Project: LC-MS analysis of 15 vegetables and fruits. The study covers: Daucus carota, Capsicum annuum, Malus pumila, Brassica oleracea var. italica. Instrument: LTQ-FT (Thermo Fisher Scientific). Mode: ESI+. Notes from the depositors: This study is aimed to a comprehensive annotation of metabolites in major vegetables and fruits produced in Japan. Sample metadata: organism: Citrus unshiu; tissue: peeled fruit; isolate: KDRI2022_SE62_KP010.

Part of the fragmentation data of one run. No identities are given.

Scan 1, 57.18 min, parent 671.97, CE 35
over 25%: 453.38, 509.28, 653.11 | 5 to 25%: 204.94, 237.03, 256.03, 273.35, 319.42, 331.08, 337.16, 351.42, 367.34, 393.31, 398.42, 418.19, 421.31, 422.40, 423.59, 427.41, 434.29, 441.17, 463.24, 479.55, 497.15, 507.09, 522.16, 533.31, 557.62, 558.66, 567.32, 583.60, 619.05, 625.19, 628.41, 654.38, 662.95

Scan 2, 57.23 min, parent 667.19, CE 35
over 25%: 419.20

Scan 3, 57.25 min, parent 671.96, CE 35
over 25%: 292.24, 371.10, 413.03, 421.34, 423.23, 451.52, 480.21, 510.14, 511.07, 513.24, 523.32, 527.42, 538.96, 612.70, 626.55, 628.00, 639.39, 653.28, 654.30, 655.11, 657.56, 662.09 | 5 to 25%: 223.25, 326.78, 351.36, 386.95, 439.38, 447.47, 455.36, 468.28, 491.64, 499.26, 532.86, 585.37, 597.15, 613.38

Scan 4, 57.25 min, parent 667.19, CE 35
over 25%: 419.22, 420.23

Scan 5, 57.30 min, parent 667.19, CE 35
over 25%: 419.23

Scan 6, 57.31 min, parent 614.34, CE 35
over 25%: 467.32, 596.36 | 5 to 25%: 308.15, 449.32, 485.23, 521.41, 578.43 | up to 5%: 179.07

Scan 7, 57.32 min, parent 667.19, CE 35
over 25%: 419.22, 420.30

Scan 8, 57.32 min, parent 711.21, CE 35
over 25%: 405.15

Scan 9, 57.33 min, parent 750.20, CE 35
over 25%: 722.26, 732.48 | 5 to 25%: 301.15, 312.22, 323.27, 374.54, 385.15, 426.12, 536.00, 586.58, 599.78, 600.46, 647.69, 664.81, 697.50, 704.14, 705.59, 707.64, 714.71, 720.34, 722.95, 734.47, 741.06 | up to 5%: 431.19, 654.36, 660.12

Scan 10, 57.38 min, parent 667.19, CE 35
over 25%: 419.23

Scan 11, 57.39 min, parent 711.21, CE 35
over 25%: 405.19

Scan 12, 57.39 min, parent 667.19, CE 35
over 25%: 419.21, 420.22

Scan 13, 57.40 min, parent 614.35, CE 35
over 25%: 467.34, 596.41 | 5 to 25%: 308.04, 449.31, 485.31, 521.47, 578.30 | up to 5%: 178.81, 271.19

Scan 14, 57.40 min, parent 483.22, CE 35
over 25%: 217.14, 235.09 | 5 to 25%: 421.15, 425.06, 447.15, 465.18 | up to 5%: 395.32, 409.27, 439.41, 474.26

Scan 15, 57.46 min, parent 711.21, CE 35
over 25%: 405.18

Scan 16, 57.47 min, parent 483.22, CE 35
over 25%: 217.15, 235.15 | 5 to 25%: 137.00, 325.16, 421.29, 425.36, 442.05, 447.12, 465.30 | up to 5%: 230.91, 337.21, 429.17, 439.22

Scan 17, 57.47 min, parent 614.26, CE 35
over 25%: 449.30, 467.28, 578.27, 595.83, 596.44 | 5 to 25%: 201.29, 271.23, 308.12, 485.42, 521.37, 542.69, 570.30, 573.06 | up to 5%: 382.29, 397.36, 539.37

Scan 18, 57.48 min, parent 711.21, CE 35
over 25%: 405.22, 406.26

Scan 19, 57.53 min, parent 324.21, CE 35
over 25%: 268.15

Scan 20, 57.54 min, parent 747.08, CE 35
over 25%: 223.10, 352.85, 441.07, 515.38, 555.44, 558.47, 584.90, 622.80, 626.66, 632.66, 658.40, 700.23, 703.03, 728.37, 729.21 | 5 to 25%: 238.05, 266.94, 279.16, 329.08, 368.44, 382.12, 404.30, 412.51, 481.95, 491.10, 503.26, 545.45, 569.42, 598.47, 645.48, 657.32, 671.36, 682.59, 705.81, 730.21

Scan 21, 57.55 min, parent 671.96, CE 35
over 25%: 253.15, 433.86, 490.82, 510.87, 535.12, 560.25, 563.54, 567.28, 582.98, 602.23, 611.44, 619.97, 625.43, 629.26, 636.09, 651.48, 653.43 | 5 to 25%: 218.90, 267.28, 306.88, 332.16, 349.31, 365.52, 369.53, 404.29, 420.94, 481.68, 517.38, 549.11, 551.50, 587.53, 591.25, 613.58, 622.70, 630.86, 654.69

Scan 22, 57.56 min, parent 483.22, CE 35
over 25%: 217.16, 235.16, 465.08 | 5 to 25%: 136.87, 177.03, 207.22, 325.20, 338.97, 342.87, 365.19, 367.26, 370.97, 381.25, 407.19, 421.16, 422.97, 437.09, 439.33, 443.66, 447.16, 460.24, 463.78, 476.88 | up to 5%: 231.28, 251.01, 267.23, 351.13, 353.03, 409.39, 425.81, 459.62

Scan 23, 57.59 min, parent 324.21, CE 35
over 25%: 268.12

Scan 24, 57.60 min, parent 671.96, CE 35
over 25%: 366.81, 379.14, 453.28, 467.49, 490.41, 590.57, 635.51, 636.52, 644.20, 653.45, 654.17, 662.73 | 5 to 25%: 339.20, 350.82, 376.45, 425.25, 429.66, 439.02, 447.27, 474.07, 491.40, 493.16, 496.38, 525.32, 539.60, 547.44, 556.97, 565.17, 571.33, 582.06, 596.51, 598.35, 618.39, 627.50, 628.68, 640.21

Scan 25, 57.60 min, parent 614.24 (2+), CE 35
over 25%: 467.28, 595.64, 596.36 | 5 to 25%: 203.13, 207.95, 271.20, 286.83, 308.33, 322.34, 408.52, 423.46, 434.21, 442.17, 449.16, 452.24, 458.09, 474.08, 480.12, 485.11, 489.27, 525.55, 550.57, 552.45, 554.36, 555.72, 561.27, 569.35, 570.23, 578.37, 597.32, 605.62, 631.88, 676.51, 831.04 | up to 5%: 381.30, 563.46

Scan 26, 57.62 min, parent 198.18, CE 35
over 25%: 68.85, 80.86, 82.93, 92.97, 94.86, 96.95, 99.93, 106.94, 110.89, 121.00, 179.99 | 5 to 25%: 66.94, 69.99, 71.03, 71.94, 78.91, 84.90, 85.87, 95.91, 99.09, 108.99, 109.99, 114.03, 124.13, 125.01, 127.99, 135.06, 138.09, 138.95, 142.03, 152.02, 153.96, 156.17, 156.96, 162.99, 170.05

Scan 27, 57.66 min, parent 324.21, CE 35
over 25%: 268.14

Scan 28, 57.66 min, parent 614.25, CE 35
over 25%: 449.36, 467.34, 596.36 | 5 to 25%: 262.94, 268.90, 273.19, 307.25, 310.25, 313.36, 352.75, 379.40, 399.32, 404.18, 438.97, 463.27, 484.95, 516.23, 527.55, 539.58, 554.48, 571.36, 578.29, 595.34, 605.59, 606.52, 613.91 | up to 5%: 308.04, 358.10, 407.95, 468.35, 533.47, 551.54, 553.41, 569.49, 588.79

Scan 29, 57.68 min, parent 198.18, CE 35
over 25%: 68.92, 78.92, 80.90, 82.94, 92.86, 94.92, 96.90, 99.97, 106.97, 110.94, 114.02, 121.01, 124.96, 127.93, 151.96, 180.03 | 5 to 25%: 66.85, 69.82, 70.82, 71.91, 85.82, 90.88, 108.77, 109.94, 122.95, 123.96, 135.16, 137.99, 139.13, 142.12, 150.08, 153.94, 156.10, 163.07, 170.04, 181.20

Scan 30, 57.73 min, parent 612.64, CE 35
over 25%: 594.32 | 5 to 25%: 303.70, 448.37, 449.98, 466.06, 485.39, 491.54, 524.27, 526.95, 558.04, 566.56, 568.17, 569.25, 576.97, 595.27 | up to 5%: 421.56, 467.40, 578.02

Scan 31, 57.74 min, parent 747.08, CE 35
over 25%: 440.51, 485.53, 497.19, 499.45, 506.11, 537.38, 630.53, 632.64, 676.06, 681.67, 686.50, 703.50, 711.02 | 5 to 25%: 322.15, 381.14, 386.64, 411.67, 439.52, 442.17, 460.33, 510.58, 529.96, 553.52, 612.77, 649.26, 672.15, 673.58, 696.52, 700.15, 705.82, 715.40, 728.24, 729.50 | up to 5%: 277.00

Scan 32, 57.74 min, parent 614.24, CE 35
over 25%: 468.48, 596.00, 604.96 | 5 to 25%: 207.06, 283.10, 286.06, 323.11, 339.51, 349.65, 371.34, 389.33, 396.65, 409.32, 425.37, 441.48, 449.13, 467.40, 469.82, 473.52, 487.79, 496.93, 498.73, 524.29, 525.35, 533.38, 538.10, 543.22, 544.38, 553.48, 556.38, 557.53, 562.39, 565.18, 579.40, 596.83, 608.74

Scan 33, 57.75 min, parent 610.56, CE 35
over 25%: 304.23, 346.28, 566.38, 592.01, 593.35, 598.29 | 5 to 25%: 211.18, 254.28, 302.96, 312.97, 316.93, 327.03, 339.36, 343.35, 345.42, 351.98, 355.23, 389.10, 456.29, 464.46, 475.55, 476.36, 487.71, 494.59, 504.05, 517.02, 520.09, 522.11, 524.29, 524.90, 525.63, 537.31, 549.16, 564.27, 567.54, 575.87

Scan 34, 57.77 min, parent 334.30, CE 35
over 25%: 316.28 | 5 to 25%: 298.28

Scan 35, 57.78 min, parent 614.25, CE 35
over 25%: 283.31, 291.41, 399.22, 419.14, 432.05, 441.38, 449.28, 452.47, 466.98, 481.12, 484.87, 494.33, 500.02, 510.29, 523.75, 527.60, 539.36, 553.44, 555.48, 578.53, 586.72, 596.01, 596.72 | 5 to 25%: 195.23, 315.09, 366.45, 414.22, 450.42, 455.12, 466.05, 498.45, 533.16, 568.88, 570.25, 581.61, 582.68

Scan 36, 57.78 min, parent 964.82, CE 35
over 25%: 513.83, 536.53, 556.22, 735.39, 766.47, 817.32, 920.06, 946.17 | 5 to 25%: 745.60

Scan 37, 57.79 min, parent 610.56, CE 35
over 25%: 370.36, 486.53, 566.39, 567.48, 574.25, 587.52, 592.24, 593.25 | 5 to 25%: 213.01, 251.92, 262.87, 264.16, 273.18, 294.44, 304.07, 319.32, 326.45, 338.34, 352.06, 354.99, 382.42, 449.10, 461.49, 490.07, 522.52, 529.90, 531.49, 548.30, 550.59, 551.29, 564.27, 577.30, 583.68, 588.49, 590.90, 594.37

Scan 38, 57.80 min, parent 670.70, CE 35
over 25%: 221.47, 292.03, 363.00, 383.51, 397.11, 402.12, 443.30, 445.96, 455.03, 528.76, 540.39, 583.06, 590.23, 597.65, 608.41, 611.43, 613.69, 625.61, 641.28, 641.89, 652.65, 660.92 | 5 to 25%: 212.03, 280.93, 347.89, 377.46, 414.18, 441.36, 469.26, 483.30, 484.94, 490.84, 509.25, 622.28, 627.70, 655.10

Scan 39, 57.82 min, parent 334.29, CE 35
over 25%: 316.26 | 5 to 25%: 298.28

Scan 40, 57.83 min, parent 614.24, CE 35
over 25%: 419.13, 449.34, 467.33, 544.35, 553.05, 567.41, 568.29, 569.74, 578.40, 596.30 | 5 to 25%: 210.98, 224.15, 267.39, 311.36, 353.50, 364.45, 365.35, 393.53, 396.09, 402.74, 426.23, 428.38, 438.19, 439.19, 477.53, 484.41, 490.22, 494.16, 495.57, 514.25, 527.58, 537.23, 556.05, 560.54, 570.49, 577.64
